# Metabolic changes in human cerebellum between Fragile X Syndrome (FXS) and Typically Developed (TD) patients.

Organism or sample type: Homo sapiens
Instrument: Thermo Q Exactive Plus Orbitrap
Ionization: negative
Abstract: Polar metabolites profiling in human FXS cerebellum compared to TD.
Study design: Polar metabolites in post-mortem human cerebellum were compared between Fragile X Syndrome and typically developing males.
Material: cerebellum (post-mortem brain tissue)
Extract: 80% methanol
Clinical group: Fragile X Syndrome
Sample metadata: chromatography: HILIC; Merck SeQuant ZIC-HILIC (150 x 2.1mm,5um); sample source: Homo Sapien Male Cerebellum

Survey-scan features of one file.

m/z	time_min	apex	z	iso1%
181.841	7.44	3.4e4	-	-
120.056	7.44	3.2e4	-	-
92.024	7.44	3.2e4	-	-
165.893	7.44	2.9e4	-	-
150.066	7.44	2.7e4	-	-
134.035	7.44	2.6e4	-	-
121.028	7.46	2.2e5	-	-
201.087	7.46	1.2e5	-	-
142.916	7.46	8.9e4	-	-
288.993	7.46	6.3e4	1	6
179.843	7.46	3.8e4	-	-
190.858	7.46	3.0e4	-	-
236.991	7.46	3.0e4	-	-
123.901	7.46	3.0e4	-	-
250.076	7.46	3.0e4	-	-
74.992	7.46	2.3e4	-	-
262.996	7.49	1.9e5	1	8
346.056	7.49	1.4e5	1	17
136.896	7.49	9.3e4	-	-
252.055	7.49	5.1e4	-	-
245.060	7.49	2.3e4	-	-
664.119	7.51	1.1e5	1	30
263.071	7.51	5.6e4	-	-
572.081	7.51	5.1e4	1	21
209.787	7.51	4.4e4	-	-
217.030	7.51	4.3e4	-	-
199.815	7.51	2.8e4	-	-
211.784	7.51	2.4e4	-	-
177.859	7.54	5.5e4	-	-
253.794	7.54	3.7e4	-	-
268.105	7.54	3.1e4	-	-
74.961	7.54	3.0e4	-	-
201.801	7.54	3.0e4	-	-
147.028	7.54	2.6e4	-	-
229.997	7.54	2.3e4	-	-
234.820	7.54	3.5e4	-	-
274.965	7.54	3.1e4	-	-
197.807	7.56	2.2e5	-	-
84.008	7.56	1.8e5	-	-
154.868	7.56	1.5e5	-	-
157.862	7.56	1.2e5	-	-
94.924	7.56	1.1e5	-	-
180.859	7.56	1.1e5	-	-
199.804	7.56	1.0e5	-	-
156.865	7.56	1.0e5	-	-
166.835	7.56	1.0e5	-	-
151.873	7.56	7.1e4	-	-
145.061	7.56	6.7e4	-	-
178.858	7.56	6.2e4	-	-
126.899	7.56	4.3e4	-	-
176.858	7.56	4.2e4	-	-
168.831	7.56	4.1e4	-	-
182.861	7.56	3.8e4	-	-
206.163	7.56	3.5e4	-	-
182.856	7.56	3.4e4	-	-
169.833	7.56	3.3e4	-	-
191.857	7.56	3.1e4	-	-
173.842	7.56	2.7e4	-	-
241.027	7.56	2.7e4	-	-
347.880	7.56	2.7e4	-	-
234.803	7.56	2.7e4	-	-
196.064	7.56	2.4e4	-	-
221.049	7.56	2.4e4	-	-
180.855	7.56	2.3e4	-	-
111.044	7.56	2.3e4	-	-
343.886	7.56	1.7e5	1	22
277.086	7.56	8.7e4	-	-
315.855	7.56	6.6e4	1	32
377.086	7.56	2.9e4	-	-
230.801	7.56	2.4e4	-	-
138.889	7.58	1.9e5	-	-
195.810	7.58	1.8e5	-	-
200.806	7.58	1.6e5	-	-
198.809	7.58	1.3e5	-	-
167.833	7.58	1.3e5	-	-
246.057	7.58	1.3e5	-	-
92.927	7.58	1.2e5	-	-
144.865	7.58	1.0e5	-	-
270.797	7.58	8.6e4	1	22
202.803	7.58	8.0e4	-	-
160.024	7.58	7.7e4	-	-
146.862	7.58	6.8e4	-	-
174.860	7.58	5.5e4	-	-
208.985	7.58	5.4e4	-	-
179.859	7.58	4.7e4	-	-
108.898	7.58	4.3e4	-	-
174.886	7.58	4.1e4	-	-
144.875	7.58	3.8e4	-	-
175.839	7.58	2.6e4	-	-
257.820	7.58	2.6e4	-	-
341.891	7.58	2.5e4	-	-
255.822	7.58	2.4e4	-	-
231.803	7.58	2.2e4	-	-
176.836	7.61	9.5e4	-	-
215.032	7.61	9.4e4	-	-
239.030	7.61	6.4e4	-	-
119.034	7.61	6.1e4	-	-
162.957	7.61	5.1e4	-	-
134.886	7.61	4.7e4	-	-
248.054	7.61	4.0e4	-	-
189.861	7.61	3.3e4	-	-
188.067	7.61	3.2e4	-	-
255.791	7.61	3.0e4	-	-
320.092	7.61	2.7e4	-	-
228.009	7.61	2.5e4	-	-
228.993	7.63	2.2e5	-	-
232.094	7.63	2.0e5	-	-
209.066	7.63	9.1e4	-	-
226.012	7.63	7.0e4	-	-
134.901	7.63	4.4e4	-	-
272.968	7.63	4.0e4	-	-
134.946	7.63	2.6e4	-	-
326.065	7.64	3.6e4	1	24
203.053	7.66	8.8e4	-	-
119.946	7.66	3.7e4	-	-
219.027	7.66	2.6e4	-	-
190.858	7.66	2.6e4	-	-
248.044	7.66	2.4e4	1	13
299.008	7.66	2.4e4	-	-
275.054	7.68	1.4e5	1	11
129.055	7.68	1.3e5	-	-
101.023	7.68	1.1e5	-	-
147.029	7.68	4.5e4	-	-
275.082	7.68	3.4e4	-	-
239.115	7.69	3.4e4	-	-
280.997	7.71	1.2e5	-	-
230.067	7.71	5.7e4	-	-
136.918	7.71	3.9e4	-	-
200.895	7.71	3.5e4	-	-
201.906	7.71	3.3e4	-	-
201.113	7.71	2.2e4	-	-
344.110	7.71	2.3e4	-	-
161.056	7.73	1.5e5	-	-
244.067	7.73	1.2e5	-	-
228.099	7.73	6.0e4	-	-
309.077	7.73	4.9e4	-	-
308.992	7.73	4.4e4	1	18
189.087	7.73	4.3e4	-	-
134.912	7.73	4.0e4	-	-
160.948	7.73	3.3e4	-	-
327.003	7.73	3.2e4	-	-
206.046	7.73	3.0e4	-	-
272.063	7.74	1.7e5	1	9
273.121	7.76	9.8e4	-	-
118.932	7.76	4.2e4	-	-
192.911	7.76	3.0e4	-	-
118.926	7.78	1.2e5	-	-
195.905	7.78	8.4e4	-	-
161.913	7.78	6.9e4	-	-
170.996	7.78	5.3e4	-	-
131.045	7.78	3.1e4	-	-
260.982	7.78	2.7e4	-	-
129.018	7.80	1.7e5	-	-
357.013	7.80	7.9e4	1	17
408.024	7.80	6.8e4	1	18
91.930	7.80	6.1e4	-	-
236.870	7.80	5.3e4	-	-
336.168	7.80	4.8e4	-	-
330.081	7.80	3.9e4	1	28
339.003	7.80	3.9e4	1	10
138.909	7.80	3.4e4	-	-
288.930	7.80	3.2e4	-	-
234.838	7.80	3.1e4	-	-
144.974	7.80	3.0e4	-	-
149.045	7.80	2.7e4	-	-
74.992	7.80	2.5e4	-	-
426.035	7.80	2.4e4	-	-
332.019	7.80	2.4e4	-	-
88.039	7.83	2.2e5	-	-
146.965	7.83	1.1e5	-	-
91.029	7.83	7.5e4	-	-
278.982	7.83	6.0e4	1	17
242.052	7.83	5.0e4	-	-
290.993	7.83	3.1e4	-	-
152.923	7.83	2.7e4	-	-
72.008	7.83	2.7e4	-	-
158.042	7.83	2.5e4	-	-
191.981	7.85	9.5e4	-	-
100.932	7.85	9.5e4	-	-
155.975	7.85	7.1e4	-	-
217.976	7.85	5.0e4	-	-
259.091	7.85	4.9e4	-	-
293.029	7.85	4.2e4	-	-
308.956	7.85	4.1e4	-	-
173.986	7.85	3.8e4	-	-
404.105	7.85	3.6e4	-	-
310.103	7.85	3.1e4	-	-
300.130	7.86	3.3e4	-	-
328.125	7.86	2.8e4	-	-
203.028	7.88	7.3e4	-	-
310.078	7.88	7.1e4	-	-
325.089	7.88	6.9e4	1	18
239.077	7.88	5.8e4	-	-
358.136	7.88	5.2e4	1	23
193.976	7.88	3.7e4	-	-
345.040	7.88	3.5e4	-	-
169.086	7.88	3.2e4	-	-
289.124	7.88	2.7e4	-	-
83.013	7.88	2.5e4	-	-
305.040	7.88	3.5e4	-	-
271.103	7.90	1.0e5	-	-
228.064	7.90	9.4e4	-	-
175.072	7.90	8.6e4	-	-
298.114	7.90	6.7e4	-	-
269.980	7.90	5.0e4	-	-
292.068	7.90	4.0e4	1	28
305.096	7.90	2.9e4	-	-
405.125	7.90	2.6e4	-	-
374.094	7.90	2.4e4	-	-
288.120	7.91	1.7e5	-	-
227.992	7.91	1.3e5	-	-
308.162	7.91	5.5e4	-	-
147.029	7.92	1.3e5	-	-
436.165	7.92	5.2e4	-	-
91.029	7.92	4.7e4	-	-
664.119	7.92	4.6e4	-	-
228.990	7.92	4.1e4	-	-
175.062	7.92	3.6e4	-	-
211.001	7.92	3.3e4	-	-
436.110	7.92	3.2e4	-	-
137.035	7.92	3.0e4	-	-
258.065	7.92	2.8e4	-	-
144.066	7.92	2.4e4	-	-
215.039	7.95	1.4e5	-	-
341.150	7.95	1.4e5	-	-
98.023	7.95	9.5e4	-	-
442.168	7.95	3.7e4	-	-
151.039	7.95	2.6e4	-	-
411.189	7.95	2.4e4	-	-
99.044	7.95	2.3e4	-	-
165.032	7.97	8.5e4	-	-
78.958	7.97	8.2e4	-	-
448.121	7.97	7.9e4	-	-
97.028	7.97	3.7e4	-	-
199.097	7.97	3.3e4	-	-
214.044	7.97	2.9e4	-	-
247.963	7.98	1.3e5	-	-
299.088	8.00	1.1e5	1	10
540.217	8.00	6.2e4	-	-
203.992	8.00	5.7e4	-	-
139.983	8.00	4.8e4	-	-
247.972	8.00	3.3e4	-	-
88.046	8.00	3.1e4	-	-
324.058	8.00	2.4e4	-	-
230.019	8.00	7.1e4	-	-
654.341	8.00	5.4e4	1	25
317.052	8.00	4.3e4	-	-
147.029	8.02	1.8e5	-	-
115.039	8.02	1.4e5	-	-
649.305	8.02	1.1e5	1	28
304.079	8.02	9.6e4	1	12
103.998	8.02	8.5e4	-	-
89.036	8.02	7.7e4	-	-
230.013	8.02	6.3e4	-	-
428.109	8.02	6.2e4	-	-
97.027	8.02	5.2e4	-	-
785.412	8.02	5.0e4	-	-
357.068	8.02	4.4e4	-	-
241.072	8.02	4.3e4	-	-
449.119	8.02	3.9e4	-	-
203.982	8.02	3.8e4	-	-
114.018	8.02	3.7e4	-	-
341.051	8.02	3.6e4	-	-
523.271	8.02	3.4e4	1	21
253.131	8.02	3.0e4	-	-
392.201	8.02	1.0e5	1	14
518.235	8.02	4.4e4	1	27
450.117	8.02	3.2e4	1	19
302.101	8.04	2.2e5	1	8
131.058	8.04	1.5e5	-	-
78.958	8.04	1.4e5	-	-
242.080	8.04	1.4e5	-	-
259.105	8.04	9.1e4	1	7
206.030	8.04	8.9e4	-	-
140.939	8.04	7.8e4	-	-
284.117	8.04	7.6e4	-	-
181.026	8.04	7.1e4	-	-
230.987	8.04	5.1e4	1	8
122.024	8.04	2.8e4	-	-
275.030	8.04	2.6e4	-	-
300.085	8.04	2.6e4	-	-
185.997	8.04	2.4e4	-	-
284.111	8.04	2.3e4	-	-
226.048	8.05	2.1e5	-	-
644.269	8.05	8.3e4	1	24
218.078	8.07	1.7e5	-	-
130.065	8.07	1.0e5	-	-
91.029	8.07	8.4e4	-	-
319.091	8.07	6.2e4	-	-
152.995	8.07	6.2e4	-	-
125.000	8.07	6.0e4	-	-
168.017	8.07	5.1e4	-	-
124.050	8.07	4.6e4	-	-
775.340	8.07	4.2e4	-	-
107.024	8.07	3.6e4	-	-
189.077	8.07	3.5e4	-	-
184.061	8.07	3.3e4	-	-
192.988	8.07	3.2e4	-	-
113.034	8.07	3.1e4	-	-
108.019	8.07	2.7e4	-	-
161.970	8.07	2.7e4	-	-
911.445	8.07	2.6e4	-	-
317.112	8.07	3.9e4	-	-
342.153	8.07	3.5e4	-	-
211.082	8.09	1.5e5	-	-
257.099	8.09	1.0e5	1	20
262.105	8.09	8.0e4	-	-
310.126	8.09	8.0e4	-	-
472.179	8.09	6.2e4	-	-
318.115	8.09	3.6e4	-	-
167.011	8.09	3.3e4	-	-
122.032	8.09	2.6e4	-	-
173.045	8.09	2.5e4	-	-
155.070	8.09	2.3e4	-	-
374.031	8.10	1.1e5	1	20
100.932	8.12	1.2e5	-	-
113.047	8.12	2.7e4	-	-
384.154	8.12	2.3e4	-	-
463.121	8.14	2.8e4	-	-
276.131	8.14	2.3e4	-	-
325.125	8.16	1.2e5	1	9
277.059	8.16	7.2e4	-	-
230.039	8.16	5.2e4	-	-
385.147	8.16	5.2e4	-	-
478.120	8.16	5.0e4	-	-
111.019	8.16	5.0e4	-	-
357.152	8.16	4.9e4	-	-
314.087	8.16	4.4e4	-	-
603.160	8.16	3.4e4	1	23
332.051	8.16	2.3e4	-	-
197.154	8.16	2.2e4	-	-
381.110	8.17	2.2e5	1	11
294.029	8.17	5.0e4	-	-
487.179	8.17	3.6e4	-	-
208.984	8.19	9.3e4	-	-
291.131	8.19	6.8e4	-	-
132.922	8.19	6.8e4	-	-
161.913	8.19	5.5e4	-	-
278.981	8.19	5.2e4	-	-
356.150	8.19	5.0e4	-	-
98.938	8.19	4.7e4	-	-
264.966	8.19	4.0e4	-	-
116.920	8.19	4.0e4	-	-
284.980	8.19	3.2e4	-	-
382.551	8.19	3.0e4	2	54
253.988	8.19	2.5e4	-	-
277.974	8.19	2.3e4	-	-
493.120	8.19	7.7e4	1	35
301.998	8.19	6.6e4	-	-
355.002	8.19	3.6e4	-	-
336.106	8.19	3.5e4	-	-
245.987	8.19	3.1e4	-	-
142.998	8.21	2.2e5	-	-
99.924	8.21	1.2e5	-	-
218.992	8.21	1.1e5	-	-
101.932	8.21	8.5e4	-	-
125.034	8.21	7.0e4	-	-
183.986	8.21	5.6e4	-	-
329.087	8.21	4.9e4	-	-
294.976	8.21	4.6e4	-	-
288.930	8.21	4.3e4	-	-
262.972	8.21	3.3e4	-	-
118.932	8.21	3.1e4	-	-
349.046	8.21	3.1e4	-	-
195.905	8.21	3.1e4	-	-
318.003	8.21	2.8e4	-	-
263.925	8.21	2.7e4	-	-
287.953	8.21	2.2e4	-	-
472.065	8.22	8.9e4	1	31
347.051	8.22	7.3e4	-	-
445.982	8.22	5.4e4	-	-
257.078	8.22	4.0e4	-	-
163.062	8.24	1.8e5	-	-
171.066	8.24	1.7e5	-	-
146.058	8.24	1.7e5	-	-
148.050	8.24	1.6e5	-	-
131.034	8.24	1.5e5	-	-
130.040	8.24	1.5e5	-	-
157.051	8.24	1.4e5	-	-
159.066	8.24	1.4e5	-	-
120.056	8.24	1.4e5	-	-
471.071	8.24	1.4e5	-	-
136.050	8.24	1.2e5	-	-
122.035	8.24	1.1e5	-	-
91.029	8.24	1.1e5	-	-
123.055	8.24	1.1e5	-	-
124.050	8.24	1.0e5	-	-
270.077	8.24	9.7e4	-	-
124.000	8.24	8.8e4	-	-
105.045	8.24	8.3e4	-	-
150.066	8.24	8.1e4	-	-
364.092	8.24	7.9e4	-	-
436.113	8.24	6.3e4	1	17
123.999	8.24	5.3e4	-	-
225.089	8.24	4.4e4	-	-
255.019	8.24	4.3e4	-	-
237.090	8.24	3.8e4	-	-
228.088	8.24	3.8e4	-	-
255.100	8.24	3.4e4	-	-
320.066	8.24	3.3e4	-	-
